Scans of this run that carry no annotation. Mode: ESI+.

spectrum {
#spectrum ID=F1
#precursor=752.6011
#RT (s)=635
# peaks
750.5853:0.7,
752.6021:100.0
}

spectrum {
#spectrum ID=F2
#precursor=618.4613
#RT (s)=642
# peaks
80.9481:8.7,
393.9723:3.6,
455.9879:3.2,
475.9962:5.0,
477.9904:6.3,
540.0041:19.4,
558.0139:5.9,
560.5004:100.0,
561.5048:41.8,
562.5093:8.7
}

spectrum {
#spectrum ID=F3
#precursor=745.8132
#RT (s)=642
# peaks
253.1451:1.4,
283.2628:16.0,
284.2656:1.8,
311.2914:1.0,
421.2307:1.0,
560.5006:6.9,
561.4974:1.4,
716.4548:2.1,
730.8115:3.6,
731.1407:6.8,
731.4702:2.9,
731.8031:1.1,
745.8114:100.0
}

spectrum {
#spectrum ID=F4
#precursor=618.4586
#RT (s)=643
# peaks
80.9480:9.7,
289.9440:3.9,
393.9692:7.0,
413.9753:7.9,
415.9757:3.8,
455.9887:6.8,
475.9970:4.1,
477.9910:14.8,
540.0070:33.4,
558.0159:9.1,
560.5010:100.0,
561.5034:40.7,
562.5111:8.4,
615.5742:4.5
}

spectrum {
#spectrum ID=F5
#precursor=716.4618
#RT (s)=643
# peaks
85.1033:1.1,
282.2781:0.8,
283.2640:13.6,
284.2679:2.9,
377.2155:2.1,
421.2415:0.9,
561.5093:1.6,
701.4554:1.1,
713.6213:0.9,
716.4610:100.0
}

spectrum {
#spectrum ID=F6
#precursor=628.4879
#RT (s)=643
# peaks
177.0867:3.2,
264.2761:3.6,
560.5016:100.0,
561.5060:49.7,
562.5041:7.6,
625.0314:3.1,
626.4114:3.6
}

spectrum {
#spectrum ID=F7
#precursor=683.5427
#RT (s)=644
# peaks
283.2618:3.0,
377.2256:2.5,
521.4504:2.6,
560.5012:16.6,
561.5036:5.8,
613.4828:2.8,
680.4217:2.5,
683.5442:100.0
}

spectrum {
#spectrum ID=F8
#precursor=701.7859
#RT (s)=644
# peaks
85.1023:1.9,
264.2692:3.2,
283.2632:18.0,
284.2682:3.3,
377.2169:2.1,
378.2139:1.8,
560.5004:5.4,
561.5073:2.7,
586.5165:5.2,
587.4566:5.5,
587.5275:4.1,
687.1112:1.8,
699.6337:3.8,
701.7847:100.0
}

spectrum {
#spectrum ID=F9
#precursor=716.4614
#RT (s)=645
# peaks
195.0974:4.5,
282.2838:3.8,
283.2641:13.5,
284.2709:4.7,
561.5065:4.3,
586.5179:7.1,
587.4681:4.7,
587.5089:8.5,
701.4460:5.6,
701.7860:7.3,
702.1271:4.9,
713.3201:4.6,
714.4634:5.1,
716.4601:100.0
}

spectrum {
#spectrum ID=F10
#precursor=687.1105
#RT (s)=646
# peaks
184.8943:2.7,
206.8952:2.2,
209.0786:2.3,
283.2654:13.3,
284.2677:6.5,
421.2476:2.1,
560.5047:8.3,
627.5660:2.4,
683.5322:3.5,
684.5336:2.1,
685.4387:19.7,
685.5381:5.7,
685.6057:3.3,
687.1101:100.0
}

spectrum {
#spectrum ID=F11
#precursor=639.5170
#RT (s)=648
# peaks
216.9213:5.0,
284.2703:3.1,
311.2954:3.9,
636.4216:3.0,
636.4792:3.5,
637.6010:5.0,
639.5169:100.0
}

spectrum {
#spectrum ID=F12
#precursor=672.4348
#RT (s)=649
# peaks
80.9494:21.5,
82.9459:13.9,
197.0803:9.0,
283.2658:11.0,
560.5004:23.0,
613.4769:9.2,
613.5433:14.1,
657.4370:9.9,
669.4495:10.3,
669.5320:17.8,
669.5633:18.6,
670.5312:14.1,
672.4338:100.0
}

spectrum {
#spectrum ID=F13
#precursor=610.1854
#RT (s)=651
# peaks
149.0455:17.2,
221.0853:27.0,
222.0860:11.3,
239.0965:38.3,
267.0000:16.5,
281.0508:16.0,
282.0522:12.1,
285.0098:33.9,
299.0628:38.9,
355.0698:100.0,
356.0729:34.8,
357.0666:19.3,
415.0389:12.7,
418.9886:16.3
}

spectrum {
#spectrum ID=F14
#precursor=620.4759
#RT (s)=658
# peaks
80.9473:9.9,
82.9443:5.4,
393.9718:6.5,
415.9739:7.0,
455.9904:6.7,
475.9922:8.7,
477.9935:17.6,
540.0076:42.6,
541.0048:5.0,
558.0140:13.9,
562.5165:100.0,
563.5179:41.0,
564.5201:7.7,
618.5082:5.0
}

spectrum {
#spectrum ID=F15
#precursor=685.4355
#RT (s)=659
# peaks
685.4348:100.0
}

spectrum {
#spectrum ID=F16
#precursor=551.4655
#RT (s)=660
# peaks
250.2573:9.9,
252.2709:6.0,
264.2696:45.1,
265.2722:3.6,
278.2855:4.7,
282.2805:3.7,
314.3081:3.8,
551.4643:100.0
}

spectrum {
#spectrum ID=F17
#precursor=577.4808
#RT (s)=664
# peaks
95.0857:1.8,
161.0199:1.6,
179.0701:2.0,
215.0909:4.4,
216.9247:1.8,
262.2559:3.2,
437.2379:1.8,
561.4817:1.8,
563.4931:2.0,
574.4192:1.8,
574.5080:4.0,
575.3785:3.5,
575.5356:1.9,
577.4810:100.0
}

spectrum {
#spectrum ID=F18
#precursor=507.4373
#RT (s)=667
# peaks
289.1444:4.1,
323.1444:5.7,
505.3044:5.4,
505.3648:4.5,
507.4368:100.0
}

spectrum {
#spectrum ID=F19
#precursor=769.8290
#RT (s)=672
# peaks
123.0415:1.1,
181.0848:1.1,
216.9239:1.8,
283.2636:6.1,
284.2679:2.2,
311.2957:8.7,
641.5037:3.7,
642.5153:1.1,
685.6375:1.1,
754.8205:2.1,
755.1537:1.5,
755.4929:2.8,
755.8286:1.1,
769.8313:100.0
}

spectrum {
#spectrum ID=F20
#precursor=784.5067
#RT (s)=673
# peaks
283.2674:9.6,
311.2927:11.1,
615.4999:6.0,
740.4782:3.8,
740.8148:3.8,
769.4871:6.4,
769.8246:5.4,
770.1636:3.8,
781.1886:5.4,
781.5325:4.5,
781.6137:65.2,
782.1813:4.6,
782.6205:34.7,
784.5047:100.0
}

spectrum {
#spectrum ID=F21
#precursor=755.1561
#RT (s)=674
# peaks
95.0861:1.8,
235.1332:1.1,
283.2629:7.9,
284.2654:1.4,
311.2959:9.1,
312.2970:2.3,
377.2173:1.2,
589.4724:1.9,
615.4971:1.4,
740.1541:3.8,
740.4792:2.2,
740.8115:2.2,
751.5054:1.2,
755.1543:100.0
}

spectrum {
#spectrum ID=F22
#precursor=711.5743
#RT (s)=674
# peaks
132.9883:0.5,
283.2584:1.0,
284.2686:1.0,
589.4889:0.6,
590.4963:0.5,
641.5187:1.0,
650.5630:1.4,
709.1587:0.9,
711.5751:100.0
}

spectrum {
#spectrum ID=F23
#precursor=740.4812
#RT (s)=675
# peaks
81.0672:1.1,
283.2634:9.4,
284.2670:2.3,
311.2955:5.3,
312.2974:2.9,
615.4950:3.8,
725.4663:1.7,
725.8015:2.0,
726.1335:1.0,
737.4590:1.0,
737.5906:15.7,
738.5935:9.7,
740.4792:100.0
}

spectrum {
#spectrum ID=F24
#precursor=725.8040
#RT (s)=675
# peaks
123.0427:1.9,
137.0597:1.1,
283.2635:7.6,
284.2625:2.1,
311.2944:8.0,
312.2997:2.6,
551.3230:0.9,
615.4894:1.1,
685.3691:1.8,
685.4348:22.8,
686.4378:7.6,
687.4365:1.9,
711.4612:1.2,
725.8040:100.0
}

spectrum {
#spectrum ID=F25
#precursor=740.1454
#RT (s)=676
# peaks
283.2614:4.9,
311.2976:6.7,
615.4961:13.5,
616.5003:5.2,
737.5891:100.0,
738.5925:55.3,
740.1443:59.8
}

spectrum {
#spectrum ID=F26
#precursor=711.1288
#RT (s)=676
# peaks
90.9745:1.0,
283.2634:6.1,
284.2621:2.3,
311.2601:1.3,
311.2953:8.1,
312.2948:3.0,
551.3329:1.1,
589.4841:1.0,
641.5078:9.3,
642.5095:2.0,
708.1877:1.1,
709.1687:1.4,
711.1290:100.0
}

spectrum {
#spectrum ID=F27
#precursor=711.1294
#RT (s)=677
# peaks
283.2658:7.9,
284.2707:3.6,
311.2963:8.1,
312.2981:2.1,
381.1795:1.2,
551.3225:1.3,
641.5097:14.0,
642.5118:5.1,
643.5197:2.3,
651.5748:1.3,
696.1168:1.4,
708.1817:2.6,
709.1657:3.0,
711.1290:100.0
}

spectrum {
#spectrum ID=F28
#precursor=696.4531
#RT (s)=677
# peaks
80.9481:1.5,
283.2626:6.0,
284.2673:2.9,
311.2972:7.3,
312.2967:1.4,
333.1901:2.1,
377.2123:1.5,
641.5095:5.4,
642.5146:3.1,
693.1828:2.6,
693.4420:3.1,
693.5524:2.0,
694.5640:1.5,
696.4524:100.0
}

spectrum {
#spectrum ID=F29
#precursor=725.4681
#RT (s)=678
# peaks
216.9220:4.1,
283.2632:12.6,
311.2945:9.9,
312.3031:3.3,
681.7712:5.6,
682.1153:4.7,
685.4354:78.6,
686.4356:26.2,
687.4494:9.1,
696.4426:3.7,
710.8010:3.3,
725.4697:100.0
}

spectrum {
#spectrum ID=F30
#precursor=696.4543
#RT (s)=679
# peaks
158.9615:1.9,
283.2623:10.5,
311.2954:10.1,
433.3567:2.4,
537.4103:2.2,
577.4817:2.4,
681.7786:2.8,
692.9321:2.6,
693.1791:3.7,
693.3779:2.1,
693.4403:5.2,
693.5681:10.1,
694.5631:7.8,
696.4517:100.0
}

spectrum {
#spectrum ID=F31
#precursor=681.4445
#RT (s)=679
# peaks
216.9222:1.4,
283.2632:6.5,
284.2679:1.6,
311.2945:8.5,
312.3014:4.8,
341.0204:1.3,
359.0254:1.6,
429.0906:1.9,
495.2672:1.6,
615.4993:2.3,
621.4343:1.7,
681.4437:100.0
}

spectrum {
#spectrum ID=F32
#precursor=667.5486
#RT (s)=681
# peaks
181.0830:0.8,
226.9529:0.9,
283.2640:4.3,
284.2698:1.7,
293.1248:0.8,
311.2958:4.8,
312.3002:1.2,
577.5333:1.2,
578.5224:0.8,
606.5441:0.8,
664.4421:1.2,
665.3674:0.8,
665.4437:1.1,
667.5477:100.0
}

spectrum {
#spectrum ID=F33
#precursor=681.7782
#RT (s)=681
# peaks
147.0660:5.1,
221.0869:4.5,
239.0957:11.0,
281.0524:4.2,
283.2664:4.0,
299.0655:6.2,
311.2938:11.6,
341.0161:9.2,
355.0726:7.4,
359.0271:13.7,
360.0294:5.1,
429.0899:11.8,
430.0883:5.8,
681.7778:100.0
}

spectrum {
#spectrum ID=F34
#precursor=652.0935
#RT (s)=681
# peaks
123.0406:3.8,
283.2608:5.1,
311.2910:6.4,
370.2347:5.5,
588.5347:19.3,
589.5358:11.3,
636.6104:3.9,
649.1590:5.2,
649.4522:8.7,
652.0919:100.0
}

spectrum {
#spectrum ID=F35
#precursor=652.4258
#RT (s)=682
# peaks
283.2614:7.2,
311.2962:6.4,
312.2954:5.6,
370.2314:6.3,
588.5334:47.9,
589.5349:17.9,
590.5418:4.5,
649.4474:9.4,
650.4522:7.6,
652.4271:100.0
}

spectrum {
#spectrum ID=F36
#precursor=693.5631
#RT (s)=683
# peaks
690.1196:1.5,
690.5246:1.5,
691.4763:2.5,
691.5143:3.7,
693.5626:100.0
}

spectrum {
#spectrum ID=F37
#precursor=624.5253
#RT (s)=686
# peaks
455.9860:2.3,
477.9872:3.3,
540.0016:8.3,
558.0151:3.2,
622.0283:72.7,
624.5259:100.0
}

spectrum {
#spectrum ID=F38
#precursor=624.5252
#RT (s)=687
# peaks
475.9921:3.1,
477.9906:4.7,
540.0062:11.9,
558.0133:3.8,
622.0276:100.0,
624.5247:25.6
}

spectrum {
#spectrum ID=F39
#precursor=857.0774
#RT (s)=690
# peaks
283.2621:7.0,
311.2953:4.6,
854.6040:2.5,
857.0811:100.0
}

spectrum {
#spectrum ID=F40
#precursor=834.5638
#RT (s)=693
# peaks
283.2642:4.4,
832.8773:3.5,
834.5634:100.0
}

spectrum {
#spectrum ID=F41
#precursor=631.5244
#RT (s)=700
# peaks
158.9649:10.6,
195.0989:5.4,
269.2509:4.5,
355.0721:5.4,
629.5681:5.3,
631.5262:100.0
}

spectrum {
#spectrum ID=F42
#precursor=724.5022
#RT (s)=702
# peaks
284.2691:7.5,
292.1608:7.6,
311.2940:12.2,
367.1725:8.6,
685.4353:75.2,
686.4329:37.9,
687.4298:7.5,
724.4986:100.0
}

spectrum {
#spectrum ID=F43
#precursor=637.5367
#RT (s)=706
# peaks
237.1057:2.6,
283.2609:8.4,
284.2649:2.0,
311.2959:11.1,
312.2965:2.8,
421.2270:2.0,
634.4162:2.9,
634.5536:2.7,
637.5371:100.0
}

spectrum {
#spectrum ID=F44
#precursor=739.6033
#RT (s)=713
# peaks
311.2965:2.3,
720.1413:3.6,
720.4707:2.1,
720.8156:5.0,
735.4748:2.8,
735.8070:6.1,
736.1562:7.1,
736.4894:2.8,
737.5140:2.1,
737.5933:5.1,
739.6050:100.0
}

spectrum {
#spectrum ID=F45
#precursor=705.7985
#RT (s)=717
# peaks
90.9743:3.5,
137.0569:3.8,
311.2943:12.0,
367.1744:4.6,
703.4556:4.6,
705.7988:100.0
}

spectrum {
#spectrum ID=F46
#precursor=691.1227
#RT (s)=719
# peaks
158.9626:8.9,
226.9514:12.3,
283.2617:19.9,
311.2942:21.7,
312.2939:5.9,
691.1207:100.0
}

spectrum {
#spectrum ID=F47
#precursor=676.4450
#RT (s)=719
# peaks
181.0884:9.2,
311.2906:19.0,
605.5071:9.8,
606.5151:5.5,
676.4462:100.0
}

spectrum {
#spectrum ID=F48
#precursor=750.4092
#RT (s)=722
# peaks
709.3798:100.0,
710.3834:52.1,
711.3796:56.4,
712.3826:19.8,
713.3864:3.4
}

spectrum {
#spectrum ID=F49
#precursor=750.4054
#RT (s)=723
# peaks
709.3800:100.0,
710.3832:51.2,
711.3795:55.2,
712.3829:19.3,
713.3845:3.9
}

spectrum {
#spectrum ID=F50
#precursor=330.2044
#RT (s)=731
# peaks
91.0540:7.2,
124.0871:89.5,
148.0870:28.6,
165.1133:100.0,
166.0984:18.8,
168.8688:11.1,
189.1119:11.0,
200.8577:8.2,
207.1243:22.8,
208.1266:6.6,
218.8657:10.4,
230.1416:20.3,
240.2699:11.0,
258.8636:12.6
}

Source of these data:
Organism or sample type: Homo sapiens
Instrument: maXis
Preparation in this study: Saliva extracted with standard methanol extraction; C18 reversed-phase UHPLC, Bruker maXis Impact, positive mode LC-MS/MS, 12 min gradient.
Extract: methanol
Method: Vials
Treatment: after tooth brushing
Time: time point 9
Material: saliva
Title: SEED - Saliva Metabolomics
Tags: SEED, Saliva
